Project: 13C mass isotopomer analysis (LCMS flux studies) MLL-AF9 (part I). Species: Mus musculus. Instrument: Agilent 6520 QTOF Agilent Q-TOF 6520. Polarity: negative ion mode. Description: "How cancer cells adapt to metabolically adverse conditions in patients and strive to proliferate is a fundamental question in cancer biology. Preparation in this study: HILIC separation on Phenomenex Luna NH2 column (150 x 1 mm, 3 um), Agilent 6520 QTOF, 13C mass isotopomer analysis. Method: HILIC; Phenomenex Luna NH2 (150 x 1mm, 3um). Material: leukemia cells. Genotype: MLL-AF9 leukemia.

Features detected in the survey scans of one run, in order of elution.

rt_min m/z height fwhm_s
3.50 813.546 1.3e3 40
3.52 824.570 5.2e3 42
3.52 193.054 2.3e3 18
3.53 744.537 1.7e3 15
3.55 216.033 3.1e3 10
3.55 245.042 2.8e3 32
3.55 225.183 1.4e3 20
3.57 710.537 1.7e3 9
3.57 716.509 1.2e3 21
3.60 825.574 2.1e3 46
3.60 345.095 1.7e3 10
3.62 790.543 2.3e3 10
3.62 269.215 1.8e3 13
3.63 763.530 5.1e3 29
3.63 481.257 4.5e3 18
3.63 480.309 1.6e3 17
3.65 723.513 1.9e3 29
3.65 785.534 1.5e3 50
3.65 89.024 1.3e3 41
3.65 368.248 1.3e3 14
3.67 309.172 3.3e3 5
3.68 688.492 4.0e3 23
3.68 806.561 2.6e3 7
3.68 275.054 2.2e3 70
3.70 299.257 3.9e3 21
3.72 244.161 3.0e3 21
3.72 335.229 1.6e3 15
3.73 789.541 5.3e3 33
3.73 693.471 2.9e3 24
3.73 715.489 2.3e3 14
3.75 321.074 2.4e3 61
3.75 689.494 2.1e3 28
3.75 484.360 1.5e3 18
3.75 395.093 1.5e3 33
3.75 299.199 1.3e3 19
3.77 758.532 3.5e3 58
3.77 710.557 1.3e3 10
3.78 721.500 5.8e3 26
3.78 309.172 4.1e3 23
3.78 838.556 3.4e3 55
